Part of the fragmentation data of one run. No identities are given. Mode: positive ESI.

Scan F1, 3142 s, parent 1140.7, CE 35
strong (>30%): 1081.6 1082.6 1121.7
medium (5-30%): 1083.7 1122.7 1123.7 1010.6 1084.7
weak (<5%): 1053.7 1111.7 1054.7 914.6 1124.7

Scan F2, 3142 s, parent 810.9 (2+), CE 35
strong (>30%): 736.6 680.1
medium (5-30%): 1164.6 722.6 788.1 737.6 681.1 1165.5 665.9 1065.5 667.0 994.5 1066.5 1222.5
weak (<5%): 308.2 723.6 793.3 727.8 456.3 1166.8 789.0 780.0

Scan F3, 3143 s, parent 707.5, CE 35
strong (>30%): 595.5
medium (5-30%): 596.6
weak (<5%): 317.2 577.3 521.8

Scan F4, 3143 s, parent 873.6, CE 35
strong (>30%): 593.4 533.4 594.3
medium (5-30%): 534.4 592.4 595.4
weak (<5%): 535.4 561.3

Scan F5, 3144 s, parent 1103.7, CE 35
strong (>30%): 665.3 1043.4 666.3
medium (5-30%): 1083.7 647.3 1044.5 1084.7 485.4 486.3 607.3 892.5 667.3 339.3 391.4 859.4 504.3 893.5 648.4 891.9 1045.5 834.6 632.3

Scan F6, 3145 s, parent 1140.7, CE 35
strong (>30%): 1081.7 1082.6 1121.7
medium (5-30%): 1083.6 1122.7 1123.7
weak (<5%): 1084.6 1010.6 1124.6 1053.6 1111.7

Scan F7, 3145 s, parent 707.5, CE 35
strong (>30%): 595.5
medium (5-30%): 596.5
weak (<5%): 317.3 613.6 578.8

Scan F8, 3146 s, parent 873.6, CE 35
strong (>30%): 593.4 533.4 594.4
medium (5-30%): 534.4 592.5 595.4 535.4

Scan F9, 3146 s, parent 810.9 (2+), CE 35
strong (>30%): 736.6 680.1
medium (5-30%): 722.6 1164.6 666.6 680.9 737.6 788.8 793.3 1165.6 665.8 1221.7 1065.7 787.9 1222.7 727.8 794.1
weak (<5%): 1066.5 994.5 1166.7 421.3 456.3

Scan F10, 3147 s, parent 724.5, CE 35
strong (>30%): 595.4
medium (5-30%): 707.5 596.5
weak (<5%): 317.3 599.6

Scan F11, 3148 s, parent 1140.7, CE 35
strong (>30%): 1081.6 1082.7 1121.7
medium (5-30%): 1083.7 1122.7 1123.6 1084.8
weak (<5%): 1124.7 1053.6 1054.8 1010.8 1011.7 1120.9

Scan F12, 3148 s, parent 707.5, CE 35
strong (>30%): 595.5
medium (5-30%): 596.6 317.4
weak (<5%): 577.2 613.4 539.7

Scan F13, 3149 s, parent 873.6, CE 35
strong (>30%): 593.4 533.4 594.3
medium (5-30%): 534.4 592.3 595.3
weak (<5%): 535.4 561.4

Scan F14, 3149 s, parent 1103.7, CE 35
strong (>30%): 665.3 666.4 1043.5
medium (5-30%): 647.4 1044.6 1083.6 485.4 607.4 1084.7 892.5 339.3 834.3 486.4 667.4 648.4 891.8 745.4 1045.5 487.4
weak (<5%): 632.3 504.5 1085.8

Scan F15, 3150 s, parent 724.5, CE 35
strong (>30%): 595.5
medium (5-30%): 707.4 596.5
weak (<5%): 317.4 335.5 597.6

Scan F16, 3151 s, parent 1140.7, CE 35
strong (>30%): 1081.6 1082.7 1121.6
medium (5-30%): 1122.8 1083.7 1123.8 1084.6 1010.5
weak (<5%): 1053.6 1011.6 1111.6 1124.7

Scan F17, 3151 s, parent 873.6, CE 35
strong (>30%): 593.4 533.4 594.4
medium (5-30%): 534.4 592.5 595.3 535.4
weak (<5%): 561.4

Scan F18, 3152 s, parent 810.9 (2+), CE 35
strong (>30%): 736.6 680.0
medium (5-30%): 737.5 666.1 1164.6 681.1 788.6 793.3 1165.7 722.6 787.8 1065.7 727.9 1221.6 793.9
weak (<5%): 1222.7 723.6 995.8 657.8 667.0 738.3 994.8

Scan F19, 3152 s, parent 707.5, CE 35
strong (>30%): 595.4 596.4
medium (5-30%): 577.5
weak (<5%): 317.3

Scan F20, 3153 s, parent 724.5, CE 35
strong (>30%): 595.5
medium (5-30%): 707.5 317.4
weak (<5%): 596.5 523.4 335.3

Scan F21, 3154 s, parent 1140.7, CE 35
strong (>30%): 1081.6 1082.7 1121.7
medium (5-30%): 1083.7 1122.7 1084.8
weak (<5%): 1010.7 1123.7 1124.6 1053.7 1011.7 1054.9 1111.5 914.7

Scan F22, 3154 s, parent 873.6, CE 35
strong (>30%): 593.4 533.4 594.3
medium (5-30%): 534.3 592.4 595.4
weak (<5%): 535.4

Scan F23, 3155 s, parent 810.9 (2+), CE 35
strong (>30%): 736.7 680.1 722.7
medium (5-30%): 1164.6 788.1 737.5 1165.6 727.8 681.1 666.0 1221.7 793.2 308.2 728.9 723.6 682.3
weak (<5%): 1222.7 738.2 1066.6 1065.6 1166.6 667.1

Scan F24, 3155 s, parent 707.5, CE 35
strong (>30%): 595.5
medium (5-30%): 596.6
weak (<5%): 335.4 317.4 689.3

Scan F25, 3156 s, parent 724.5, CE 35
strong (>30%): 595.4
medium (5-30%): 707.3
weak (<5%): 523.3 596.4 506.2 317.4

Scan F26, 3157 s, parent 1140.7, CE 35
strong (>30%): 1081.6 1082.7 1121.6
medium (5-30%): 1083.7 1122.7 1123.7 1084.6
weak (<5%): 1053.7 1054.6 1111.6 1011.6 1010.6 1112.7

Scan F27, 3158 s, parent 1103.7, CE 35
strong (>30%): 665.3 666.4 1043.4
medium (5-30%): 1083.6 647.3 892.5 485.3 1044.5 1084.6 486.3 607.3 834.4 339.3 667.5 1085.5 893.5 648.3 1045.4 746.4
weak (<5%): 632.3 608.4 745.2

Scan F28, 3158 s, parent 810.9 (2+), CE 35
strong (>30%): 736.7 680.1
medium (5-30%): 737.6 1164.6 666.1 722.7 1165.7 788.1 793.3 1066.5 1221.5 735.8 994.6 681.2 1065.5 1222.7 727.5
weak (<5%): 789.1 995.5 780.5 723.5 1031.1

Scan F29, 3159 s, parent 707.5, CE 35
strong (>30%): 595.5
medium (5-30%): 596.6
weak (<5%): 317.3 577.6

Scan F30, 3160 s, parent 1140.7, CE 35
strong (>30%): 1081.6 1082.7 1121.7
medium (5-30%): 1122.7 1083.6 1123.8 1084.6 1010.6
weak (<5%): 1053.7 1112.8 1011.7 1124.6 1111.7

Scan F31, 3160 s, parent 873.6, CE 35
strong (>30%): 593.3 533.3 594.3
medium (5-30%): 592.4 534.3 595.4
weak (<5%): 535.4

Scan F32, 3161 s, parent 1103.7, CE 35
strong (>30%): 665.4 666.4 1043.5
medium (5-30%): 1083.6 1044.5 647.5 1084.6 486.4 892.6 485.4 607.3 648.4 1045.5 1085.7 834.4 667.4 891.7 339.3 745.5 893.7
weak (<5%): 632.3 859.5

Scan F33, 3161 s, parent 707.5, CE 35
strong (>30%): 595.5
medium (5-30%): 596.6 317.3
weak (<5%): 521.3

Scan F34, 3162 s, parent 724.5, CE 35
strong (>30%): 595.5
medium (5-30%): 707.7 707.0
weak (<5%): 596.6 689.5

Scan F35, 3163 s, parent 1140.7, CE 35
strong (>30%): 1081.6 1082.7 1121.6
medium (5-30%): 1083.6 1122.7 1123.7 1084.6
weak (<5%): 1010.6 1053.7 1054.8 1111.7 914.5 1011.7 1012.7

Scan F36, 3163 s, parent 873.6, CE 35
strong (>30%): 593.3 533.3 594.3
medium (5-30%): 534.3 592.3 595.3
weak (<5%): 535.3 561.4

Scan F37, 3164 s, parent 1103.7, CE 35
strong (>30%): 665.4 666.4 1043.5
medium (5-30%): 1083.7 647.3 1044.6 1084.7 892.4 486.4 485.4 632.5 648.3 667.5 607.5 339.2 893.4 1045.6 608.4 891.4 834.3
weak (<5%): 391.3 874.4

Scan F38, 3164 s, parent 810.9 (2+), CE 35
strong (>30%): 736.6 680.1
medium (5-30%): 722.8 1164.6 737.4 666.0 681.0 1165.6 1221.6 788.0 793.2 1065.5 727.5 1222.8 1166.6 994.6
weak (<5%): 995.7 308.3 794.2 1066.6 421.4 738.1

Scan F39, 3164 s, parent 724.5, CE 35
strong (>30%): 595.6
medium (5-30%): 707.4 596.6
weak (<5%): 577.6 317.2 638.2 335.3 523.4 514.5

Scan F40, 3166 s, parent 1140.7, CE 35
strong (>30%): 1081.6 1082.7 1121.6
medium (5-30%): 1083.7 1122.6 1123.7 1010.6 1084.7
weak (<5%): 1124.8 914.4 1053.7 1111.8 1011.6 1054.8

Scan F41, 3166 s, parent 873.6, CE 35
strong (>30%): 593.4 533.4 594.3
medium (5-30%): 592.6 534.4 595.3
weak (<5%): 535.3

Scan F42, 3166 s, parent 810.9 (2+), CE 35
strong (>30%): 737.1 736.4 680.6 679.8 1164.6 666.1
medium (5-30%): 793.3 787.9 722.4 788.6 1221.6 727.7 1165.8 723.1 1065.5 994.6 794.3 667.1 1066.7 1166.8 1136.8 308.3

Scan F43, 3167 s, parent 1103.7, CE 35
strong (>30%): 665.3 666.3 1043.4
medium (5-30%): 1044.4 1083.7 647.4 1084.6 607.4 485.4 892.5 486.4 632.3 1045.4 859.4 339.3 667.3 893.5 648.4 536.3 834.4 745.4
weak (<5%): 504.4

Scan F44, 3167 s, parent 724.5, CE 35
strong (>30%): 595.4
medium (5-30%): 707.5 596.6
weak (<5%): 513.1 706.6

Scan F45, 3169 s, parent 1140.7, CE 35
strong (>30%): 1081.6 1082.6 1121.7
medium (5-30%): 1122.7 1083.6 1123.7 1084.7
weak (<5%): 1010.6 1111.7 1124.7 1054.7 1053.6 1113.7 1112.5 879.6

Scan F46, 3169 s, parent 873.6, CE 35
strong (>30%): 593.3 533.3 594.3
medium (5-30%): 592.5 534.3 595.4
weak (<5%): 535.5 561.5

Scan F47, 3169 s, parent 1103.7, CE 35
strong (>30%): 665.3 666.3 1043.5
medium (5-30%): 647.4 1044.6 1083.6 1084.7 486.3 892.6 667.3 485.4 891.9 607.3 339.4 648.4 834.6 608.4 859.4 637.3 1045.6
weak (<5%): 632.4 745.5

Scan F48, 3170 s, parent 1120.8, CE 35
strong (>30%): 1102.7 666.5 1044.5 1084.7
medium (5-30%): 893.4 665.4 1094.7 1101.4 1077.8 1085.6 1093.7 1103.4 898.4 1100.7 892.3 964.7 1045.6 971.3 523.5
weak (<5%): 570.4 1010.8 339.4

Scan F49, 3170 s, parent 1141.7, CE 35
strong (>30%): 1081.6 1082.7 1121.7
medium (5-30%): 1122.7 1083.6 1123.7 1084.6 1124.8
weak (<5%): 1053.7 1010.6 1054.7 1112.7

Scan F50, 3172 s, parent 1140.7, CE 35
strong (>30%): 1081.6 1082.7 1121.6
medium (5-30%): 1122.6 1083.6 1123.7 1084.7
weak (<5%): 1053.7 1011.7 1010.5 1054.8 1124.6 914.6 1111.8

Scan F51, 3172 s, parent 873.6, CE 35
strong (>30%): 593.4 533.3 594.3
medium (5-30%): 534.3 592.3 595.4
weak (<5%): 535.4

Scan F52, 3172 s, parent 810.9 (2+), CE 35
strong (>30%): 736.6 680.1
medium (5-30%): 666.2 722.6 788.2 737.6 1165.6 1164.6 681.0 793.0 1065.6 1221.6 727.9 789.4
weak (<5%): 793.8 1166.5 995.7 994.6 667.3 1066.5 509.2 1222.3

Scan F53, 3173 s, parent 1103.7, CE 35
strong (>30%): 665.3 666.3 1043.5
medium (5-30%): 1044.5 647.4 1083.6 485.4 1084.6 607.3 486.4 892.5 893.4 504.4 1045.4 834.5 667.3 875.3 891.5 648.4 339.3 632.3
weak (<5%): 536.2

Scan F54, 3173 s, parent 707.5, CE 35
strong (>30%): 595.5
medium (5-30%): 596.6
weak (<5%): 317.4 335.3 521.9 243.5 235.3 690.6 315.3

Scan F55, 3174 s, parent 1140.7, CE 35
strong (>30%): 1081.6 1082.6 1121.6
medium (5-30%): 1122.7 1083.7 1123.7 1084.8
weak (<5%): 1010.5 1054.7 879.6 1124.7 1053.6 914.4 1011.7

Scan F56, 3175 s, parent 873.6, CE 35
strong (>30%): 593.4 533.4 594.4
medium (5-30%): 534.4 592.5 595.4
weak (<5%): 535.4 561.2

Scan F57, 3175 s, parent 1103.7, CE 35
strong (>30%): 665.3 666.4 1043.5
medium (5-30%): 647.3 1083.6 1084.7 1044.5 892.5 607.3 486.3 893.4 485.4 648.5 859.5 632.4 339.3 667.6 745.4
weak (<5%): 891.5 834.5 1085.8 988.4

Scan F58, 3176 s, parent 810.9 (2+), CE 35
strong (>30%): 736.7 680.5
medium (5-30%): 679.8 1164.6 737.6 666.1 722.3 1165.7 788.2 681.2 1222.7 794.0 789.3 1221.7 793.3 1065.6
weak (<5%): 1066.6 538.3 727.5 994.8 439.4 722.9

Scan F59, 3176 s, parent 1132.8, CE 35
strong (>30%): 1101.4
medium (5-30%): 1102.5
weak (<5%): 1043.6 1099.8 665.3 1083.4 548.4

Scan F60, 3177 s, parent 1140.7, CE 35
strong (>30%): 1081.6 1082.6 1121.7
medium (5-30%): 1083.6 1122.7 1084.8 1123.7
weak (<5%): 1010.7 1053.9 914.7 1054.8 1011.6 1124.9

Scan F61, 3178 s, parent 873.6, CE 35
strong (>30%): 593.4 533.3 594.4
medium (5-30%): 534.4 592.3 595.4
weak (<5%): 535.4 561.3

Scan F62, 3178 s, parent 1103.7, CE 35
strong (>30%): 665.3 666.3 1043.4
medium (5-30%): 1044.5 647.3 1083.7 607.3 667.5 892.4 485.3 1084.7 1045.5 632.3 486.4 339.3 1085.7 835.4 745.5 648.3 891.4 834.3 859.5

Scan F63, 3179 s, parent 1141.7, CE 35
strong (>30%): 1081.6 1082.6 1121.7
medium (5-30%): 1122.6 1083.6 1123.6 1084.7
weak (<5%): 1124.7 1111.7 1011.6 1010.5 1053.8

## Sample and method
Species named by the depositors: Solanum melongena
Acquired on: LTQ-FT (Thermo Fisher Scientific)
Sample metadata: organism: Solanum melongena; tissue: flesh of fruit; cultivar: Senryounigou
Dataset: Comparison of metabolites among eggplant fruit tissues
